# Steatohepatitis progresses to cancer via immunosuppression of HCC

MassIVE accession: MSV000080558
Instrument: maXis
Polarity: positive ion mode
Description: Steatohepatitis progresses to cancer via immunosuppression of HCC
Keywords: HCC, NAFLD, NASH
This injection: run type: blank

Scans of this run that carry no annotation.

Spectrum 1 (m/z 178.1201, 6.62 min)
strong (>30%): 178.1222
medium (5-30%): 155.9870 84.9995 119.0510 143.9684 155.0280 130.0756 112.9881 159.0062 130.9991
weak (<5%): 155.9317

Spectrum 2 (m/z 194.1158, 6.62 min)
strong (>30%): 194.1142
medium (5-30%): 186.9480 135.0437 130.0038 136.0475 134.9908 164.9808 120.0801 150.0354 113.9372 149.0097 107.0475 133.0832

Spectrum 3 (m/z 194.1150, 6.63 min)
strong (>30%): 194.1165
medium (5-30%): 135.0454 167.0199 185.0302 180.8944 187.9479 133.0782 149.9003 112.9879 85.0274 189.9582 134.9565 123.9622 134.8782

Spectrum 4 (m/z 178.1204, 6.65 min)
strong (>30%): 178.1205
medium (5-30%): 131.0035 149.0092 167.0240 156.0168 119.0472 91.0527 166.0083 155.9691 171.0830 143.9691 159.0013 168.0235 97.9892 137.9618 164.9877 117.0588
weak (<5%): 132.9811 158.0475

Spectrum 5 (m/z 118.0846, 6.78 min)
strong (>30%): 118.0836
medium (5-30%): 104.9350 87.0299 113.9627 115.9629 94.9421

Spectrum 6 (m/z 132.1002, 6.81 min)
strong (>30%): 86.0961 132.1009
medium (5-30%): 97.0238 89.0143 119.0273 93.0197 120.0239 98.0194 112.0252 86.0196 114.0916
weak (<5%): 98.9975 129.0665

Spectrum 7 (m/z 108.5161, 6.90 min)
strong (>30%): 87.0028 96.0069 98.0142 86.0069
medium (5-30%): 98.8714

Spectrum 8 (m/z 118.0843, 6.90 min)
strong (>30%): 118.0846
medium (5-30%): 110.0153
weak (<5%): 76.9323 80.0063

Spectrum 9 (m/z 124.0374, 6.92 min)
strong (>30%): 124.0374
medium (5-30%): 114.0278 78.0335
weak (<5%): 101.9476 80.0461

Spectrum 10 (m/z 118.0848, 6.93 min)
strong (>30%): 118.0841
medium (5-30%): 105.0119 107.0221

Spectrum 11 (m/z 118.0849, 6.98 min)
strong (>30%): 118.0843
medium (5-30%): 104.0197 75.9355 104.9366 76.9267

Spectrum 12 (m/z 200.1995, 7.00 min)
strong (>30%): 200.1992
medium (5-30%): 175.9816 158.0094 198.0927 169.0154 157.9745 176.0259 141.9314 179.0538 128.9318 178.9978 159.9612 169.1096 86.0319 177.9562 177.9796 158.9805
weak (<5%): 159.9442 98.9687 172.9547 88.0764

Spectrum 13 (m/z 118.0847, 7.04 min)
strong (>30%): 118.0857
medium (5-30%): 76.9322 98.9758
weak (<5%): 101.9492

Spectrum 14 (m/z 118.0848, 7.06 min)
strong (>30%): 118.0860
medium (5-30%): 93.9451 115.9618 76.9336 80.0081 98.9752 100.0707

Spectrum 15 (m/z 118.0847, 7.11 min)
strong (>30%): 118.0849
medium (5-30%): 98.0204 94.9419 96.0336
weak (<5%): 112.9521

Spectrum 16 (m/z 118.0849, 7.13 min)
strong (>30%): 118.0845
medium (5-30%): 76.9326 94.9421
weak (<5%): 99.9893

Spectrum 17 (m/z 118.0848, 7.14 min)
strong (>30%): 118.0841
medium (5-30%): 94.9443 103.0124 98.0168

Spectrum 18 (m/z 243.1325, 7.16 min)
strong (>30%): 243.1360
medium (5-30%): 129.0659 153.0009 121.1009 234.1385 229.0906 227.0063 200.9659
weak (<5%): 178.9468 154.9797

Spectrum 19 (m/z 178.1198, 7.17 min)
strong (>30%): 178.1196
medium (5-30%): 119.0510 149.0137 131.0002 95.0854 137.9678 92.0563 74.9302 155.9754 172.9737 114.9458
weak (<5%): 154.9257 155.9543 159.0089

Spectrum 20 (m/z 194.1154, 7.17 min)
strong (>30%): 194.1138 135.0425
medium (5-30%): 131.0025 166.0598 173.9963

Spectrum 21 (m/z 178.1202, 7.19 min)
strong (>30%): 178.1208
medium (5-30%): 119.0492 149.0114 159.0001 84.0802 142.9925 119.0806 130.9983 116.9847 135.9223 92.9516 139.9798 98.9743 137.9673 176.0186 136.0179 167.0167
weak (<5%): 97.1356

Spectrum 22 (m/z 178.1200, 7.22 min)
strong (>30%): 178.1214
medium (5-30%): 167.0178 158.9671 130.9991 149.0136 84.0118 98.9866 166.9757 154.9696 119.0476 135.9317 153.9386

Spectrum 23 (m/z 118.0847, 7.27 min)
strong (>30%): 118.0848
medium (5-30%): 94.9416 76.9334 108.0137

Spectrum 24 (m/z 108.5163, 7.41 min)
strong (>30%): 98.5112
medium (5-30%): 108.5188 96.5101 96.0068 106.5194 88.5104 105.5097 97.5146 86.5020

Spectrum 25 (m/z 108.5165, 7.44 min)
strong (>30%): 87.0056 96.0098 89.0071
medium (5-30%): 98.0131 88.0007

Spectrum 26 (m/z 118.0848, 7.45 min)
strong (>30%): 118.0849
medium (5-30%): 104.0163 100.0152
weak (<5%): 101.8613 89.0141 113.9626 115.9576 93.9430 76.9372

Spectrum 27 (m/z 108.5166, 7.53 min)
strong (>30%): 87.0037 96.0059
medium (5-30%): 77.9976 98.0115 105.0079

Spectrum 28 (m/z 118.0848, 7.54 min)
strong (>30%): 118.0837
medium (5-30%): 117.9572 118.0504 117.0125 117.0674 117.9764

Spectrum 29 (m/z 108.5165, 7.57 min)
strong (>30%): 87.0015 96.0095 86.0062 105.0181
medium (5-30%): 97.9514

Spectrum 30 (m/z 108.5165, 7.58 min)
strong (>30%): 86.9986 96.0092 75.0090 105.0101 93.0560

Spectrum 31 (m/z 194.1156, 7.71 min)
strong (>30%): 194.1145 135.0435
medium (5-30%): 149.0082 151.9448 170.9859 192.1240 150.0991 155.9729 151.1207 178.0740 136.0482 151.0973 148.9907 154.0883
weak (<5%): 134.9683 190.9854

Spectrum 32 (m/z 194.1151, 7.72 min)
strong (>30%): 194.1167
medium (5-30%): 148.9982 145.0685 150.9943 172.9756 180.0062 135.0419 86.9720 108.0518 167.0183 182.0817
weak (<5%): 186.8802 169.9907

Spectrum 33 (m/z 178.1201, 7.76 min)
strong (>30%): 178.1208
medium (5-30%): 131.0025 149.0090 128.0288 150.9778 168.0078 136.9207 167.0164 155.9335
weak (<5%): 155.9722 98.9739 135.9266 137.0163 151.1479 96.0914 119.0462

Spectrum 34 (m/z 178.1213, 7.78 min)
strong (>30%): 178.1199
medium (5-30%): 149.0106 119.0487 82.9854 130.9996 135.9301 120.0501 132.0036 165.0660 154.9629
weak (<5%): 91.0576

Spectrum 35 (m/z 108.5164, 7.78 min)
strong (>30%): 96.0087 87.0049 98.0128 86.9779 95.0125

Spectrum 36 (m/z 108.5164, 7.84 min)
strong (>30%): 87.0030 77.9990 97.0018

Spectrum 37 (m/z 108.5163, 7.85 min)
strong (>30%): 87.0050 95.0126
medium (5-30%): 82.9961 96.0066 98.9509

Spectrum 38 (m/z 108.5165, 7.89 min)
strong (>30%): 77.9971 87.0045 98.0128 95.0176 88.0029 97.0073 95.9959 96.0093
medium (5-30%): 105.8593

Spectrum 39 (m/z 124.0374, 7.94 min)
strong (>30%): 124.0383
weak (<5%): 106.9425 116.9725 113.0330

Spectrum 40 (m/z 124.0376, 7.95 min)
strong (>30%): 124.0378
medium (5-30%): 113.9634 116.9702 115.9648
weak (<5%): 78.0358 114.9616

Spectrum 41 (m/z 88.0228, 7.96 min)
strong (>30%): 86.0054
medium (5-30%): 86.5048

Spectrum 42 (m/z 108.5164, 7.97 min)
strong (>30%): 96.0094 87.0013
medium (5-30%): 98.0132 86.0070 85.9429

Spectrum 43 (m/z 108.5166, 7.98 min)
strong (>30%): 96.0097 87.0053 77.9980 96.9977 85.0169

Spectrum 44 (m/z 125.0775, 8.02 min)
strong (>30%): 115.9596 116.9644 84.9587 102.9658 100.9893 80.0507 84.0434 107.0595

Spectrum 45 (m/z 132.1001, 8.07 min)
strong (>30%): 132.1018 86.0970
medium (5-30%): 115.9623 120.0303 113.9590 111.0209 97.0071 100.9422
weak (<5%): 114.0528

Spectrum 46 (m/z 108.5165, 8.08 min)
strong (>30%): 87.0047
medium (5-30%): 86.0045 96.0069 77.9970 98.0129 93.0187 99.9475

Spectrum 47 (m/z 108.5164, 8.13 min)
strong (>30%): 87.0040 96.0076
medium (5-30%): 77.9993 89.0012 98.0143 85.9414 95.0103

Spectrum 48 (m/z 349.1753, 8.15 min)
strong (>30%): 349.1768
medium (5-30%): 320.9242 243.0199 174.0059 200.9127 310.8445 89.0541 202.9507 252.9022 210.9382 250.0298 179.0673 251.9305 230.9336 239.0882 285.9428 312.9046 333.2154 335.8864 267.9325 273.1068 303.9255

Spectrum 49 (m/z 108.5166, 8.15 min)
strong (>30%): 98.5114
medium (5-30%): 87.0053 97.5159 97.0140 86.5056
weak (<5%): 88.0046

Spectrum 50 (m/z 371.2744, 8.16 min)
strong (>30%): 371.2744
medium (5-30%): 340.7727 238.9436 337.7338 355.9413 309.2404 329.7632 348.9697 328.3654 188.9161 192.9087 268.2677 277.9019 352.8803 260.9120 324.1280 329.2549 123.1147 297.0494 369.3619 315.0750 339.2494

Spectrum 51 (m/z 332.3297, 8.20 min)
strong (>30%): 332.3267 240.2663
medium (5-30%): 91.0553 95.0882 260.9664 257.2263 134.8886 143.1080 162.9103 175.0407 311.1565 323.6725 219.8975 267.8723 218.1420 254.9846 309.1285 193.9725 239.2511 226.8945 259.8497 294.9602

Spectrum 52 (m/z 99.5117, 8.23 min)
strong (>30%): 97.0084 87.0055
medium (5-30%): 78.9977 88.0044 96.0096 98.0049 90.9425

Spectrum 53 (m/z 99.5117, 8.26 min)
strong (>30%): 87.0054 96.0091 79.0014 88.0080 97.9679
medium (5-30%): 98.0042 81.9593

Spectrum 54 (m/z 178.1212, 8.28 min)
strong (>30%): 178.1199
medium (5-30%): 140.9942 135.9249 153.9307 158.9946 105.0337 112.9903 153.9649 109.0731 119.0477 153.0052 167.0210 160.9515
weak (<5%): 147.9545

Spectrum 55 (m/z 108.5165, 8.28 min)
strong (>30%): 87.0044 93.0127 98.0142 85.0044 96.0069

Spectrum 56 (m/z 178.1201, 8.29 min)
strong (>30%): 178.1185
medium (5-30%): 119.0485 132.0058 155.9801 134.0059 167.0202
weak (<5%): 160.9948 104.0525

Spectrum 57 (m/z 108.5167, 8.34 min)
strong (>30%): 87.0059 77.9933 90.9526 99.0144 86.9453

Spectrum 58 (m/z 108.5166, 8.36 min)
strong (>30%): 87.0030
medium (5-30%): 96.0207 100.0145 98.0128 81.0354 96.0065 82.9768

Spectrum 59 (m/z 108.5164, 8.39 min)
strong (>30%): 87.0035 96.0080 77.9973 105.0157 105.8517 99.0108 102.0431
medium (5-30%): 86.0027 98.9817

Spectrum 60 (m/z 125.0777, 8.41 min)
strong (>30%): 116.9551 115.9630 116.9741 98.0188 84.9607 102.9682

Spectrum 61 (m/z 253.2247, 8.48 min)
strong (>30%): 253.2249
medium (5-30%): 228.0189 189.9990 153.0694 187.9879 86.1044 146.9734 81.0348 118.9893 166.9825 169.9694 246.9495 210.0686
weak (<5%): 95.0812 241.0212 229.9594

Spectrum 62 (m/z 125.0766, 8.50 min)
strong (>30%): 118.9669 96.0417 104.0397 110.9557 92.9451 115.9547 116.9690 102.9586

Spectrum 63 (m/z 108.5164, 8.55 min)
strong (>30%): 87.0021 82.0005 99.9250
medium (5-30%): 77.9965 85.0026
